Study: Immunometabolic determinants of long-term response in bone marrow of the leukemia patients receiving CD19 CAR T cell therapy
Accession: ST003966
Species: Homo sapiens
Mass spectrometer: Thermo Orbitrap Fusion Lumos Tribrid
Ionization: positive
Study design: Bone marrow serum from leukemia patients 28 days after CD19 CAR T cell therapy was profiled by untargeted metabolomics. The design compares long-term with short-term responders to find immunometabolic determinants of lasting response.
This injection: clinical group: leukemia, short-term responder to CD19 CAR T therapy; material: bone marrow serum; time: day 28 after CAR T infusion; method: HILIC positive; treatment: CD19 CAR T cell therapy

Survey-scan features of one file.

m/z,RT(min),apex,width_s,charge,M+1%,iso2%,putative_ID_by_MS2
268.999,8.07,2.1e6,8,-,-,-,
104.992,8.08,5.1e6,11,1,2,-,
186.995,8.08,3.8e6,9,1,5,1,
118.061,8.16,4.2e6,2,1,4,-,C3H8N3O2+
164.029,8.17,6.2e6,8,1,5,-,
229.155,8.17,3.8e6,7,1,10,-,C11H21N2O3+
305.070,8.17,2.1e6,4,1,9,-,
120.066,8.19,9.4e6,6,1,5,1,C4H10NO3+
83.060,8.19,7.6e6,3,1,4,-,C4H7N2+
129.066,8.20,6.8e7,4,1,0,-,C5H9N2O2+
173.030,8.20,6.5e6,4,1,4,-,
407.165,8.20,3.9e6,2,1,15,-,
151.048,8.20,3.6e6,3,1,6,-,C5H8N2NaO2+
130.069,8.20,3.6e6,4,1,2,-,
83.060,8.21,5.3e6,5,1,6,-,C4H7N2+
160.133,8.23,5.7e7,4,1,9,-,C8H18NO2+
416.213,8.28,3.4e6,3,1,17,3,
162.112,8.29,6.5e6,6,-,-,-,
148.043,8.29,4.8e6,2,1,5,5,C5H10NO2S+
129.066,8.30,2.9e6,3,-,-,-,
146.118,8.32,3.4e7,4,1,8,-,C7H16NO2+
190.993,8.32,2.9e6,4,1,5,-,
372.186,8.33,2.6e6,3,1,17,2,
104.992,8.40,2.4e6,8,-,-,-,
537.195,8.46,1.5e7,3,1,17,-,C16H40N2NaO12P2+
197.103,8.46,7.0e6,4,1,9,-,C8H13N4O2+
296.066,8.46,4.5e6,3,1,8,6,C8H20NO6P [M+K]+
448.143,8.46,4.1e6,3,1,13,-,
280.092,8.47,1.3e8,3,1,9,1,
515.213,8.47,1.3e7,2,1,20,4,C16H41N2O12P2+
221.019,8.47,5.6e6,3,1,6,-,
258.110,8.47,4.9e8,3,1,9,1,C8H21NO6P+
84.044,8.47,3.9e7,3,1,5,-,
104.107,8.47,9.7e6,3,1,5,-,
184.073,8.47,4.2e6,3,-,-,-,C5H15NO4P+
147.076,8.48,2.4e8,3,1,5,1,Glutamine; C5H10N2O3 [M+H]+
130.050,8.48,1.6e8,3,1,6,1,
101.071,8.48,3.1e6,4,-,-,-,C4H9N2O+
169.058,8.50,2.2e7,5,1,5,1,
151.048,8.51,2.4e6,5,-,-,-,
84.044,8.52,1.8e7,3,-,-,-,C4H6NO+
191.040,8.52,7.7e6,6,1,5,-,
359.091,8.52,2.9e6,5,1,11,-,
106.050,8.55,4.1e6,4,1,3,-,SERINE; C3H7NO3 [M+H]+
290.160,8.58,2.5e6,3,1,14,-,
203.053,8.60,6.0e6,3,1,7,-,
155.043,8.61,8.6e6,2,1,4,-,
177.025,8.61,3.2e6,4,1,4,-,
133.061,8.62,1.6e7,4,1,5,1,
365.105,8.62,6.0e6,3,1,13,3,
229.118,8.62,4.0e6,11,1,10,-,
216.063,8.65,9.2e6,3,1,5,-,
238.045,8.65,6.0e6,3,1,5,-,
260.027,8.65,2.2e6,3,1,6,-,
198.085,8.67,3.7e7,3,1,6,1,
176.103,8.67,2.9e7,3,1,7,1,Citrulline; C6H13N3O3 [M+H]+
159.076,8.67,1.7e7,3,1,7,-,
220.067,8.68,3.4e6,4,1,7,-,
276.144,8.75,2.2e6,3,1,13,-,
189.087,8.81,2.4e6,3,1,6,2,C7H13N2O4+
170.092,8.88,5.7e7,9,1,8,-,C7H12N3O2+
262.129,8.89,2.9e6,2,1,10,-,CAR 4:1;O2; C11H19NO6 [M+H]+
192.024,8.93,4.0e6,3,1,5,-,
170.042,8.93,3.3e6,2,-,-,-,
148.060,8.94,9.9e7,3,1,5,1,glutamic acid; C5H9NO4 [M+H]+
156.077,8.94,4.2e7,12,1,6,-,histidine; C6H9N3O2 [M+H]+
130.050,8.94,2.2e7,3,1,2,1,
84.044,8.94,1.4e7,2,1,5,-,C4H6NO+
110.071,8.94,9.5e6,4,1,5,-,C5H8N3+
102.055,8.94,4.4e6,3,1,5,-,
111.055,8.94,3.3e6,15,1,5,-,C5H7N2O+
110.071,8.96,8.5e6,16,1,6,-,C5H8N3+
203.150,8.97,3.0e7,6,1,9,-,C8H19N4O2+
162.076,8.97,2.8e6,2,1,6,-,
272.018,9.01,3.4e6,16,-,-,-,
219.098,9.01,2.3e6,2,1,8,-,Gamma-Glutamylalanine; C8H14N2O5 [M+H]+
355.012,9.05,9.3e6,3,1,10,54,
359.007,9.05,3.3e6,3,1,10,-,
134.045,9.05,2.1e6,3,1,4,-,C4H7NO4 [M+H]+
188.176,9.06,9.4e6,4,1,8,-,C9H22N3O+
188.139,9.08,2.9e7,3,1,9,-,C8H18N3O2+
346.009,9.09,1.6e7,5,1,11,2,
603.791,9.09,2.2e6,2,2,65,-,
388.230,9.11,4.8e6,3,1,14,-,C15H30N7O5+
175.144,9.12,3.8e6,3,1,7,-,N6;N6-Dimethyllysine; C8H18N2O2 [M+H]+
174.124,9.13,1.1e7,3,1,7,-,NIO; C7H15N3O2 [M+H]+
205.082,9.13,2.5e6,2,-,-,-,Glutamylglycine; C7H12N2O5 [M+H]+
161.128,9.15,1.2e7,5,1,7,-,N-Methyllysine; C7H16N2O2 [M+H]+
189.160,9.15,4.6e6,6,1,10,-,Nepsilon;nepsilon;nepsilon-trimethyllysine; C9H20N2O2 [M+H]+
276.119,9.17,2.5e7,2,1,11,2,C10H18N3O6+
298.101,9.17,3.7e6,2,1,10,-,
189.135,9.19,6.6e6,5,1,7,-,Homoarginine; C7H16N4O2 [M+H]+
282.058,9.22,6.4e6,3,1,7,8,C8H16N3O4S2+
175.119,9.24,1.3e8,3,1,7,-,
197.101,9.24,2.4e6,3,-,-,-,
130.097,9.26,7.2e6,5,1,5,-,C5H12N3O+
147.113,9.27,1.0e8,3,1,7,-,
130.086,9.27,4.5e7,4,1,6,-,
84.081,9.27,2.2e7,4,1,6,-,
129.102,9.27,2.1e6,2,1,8,18,
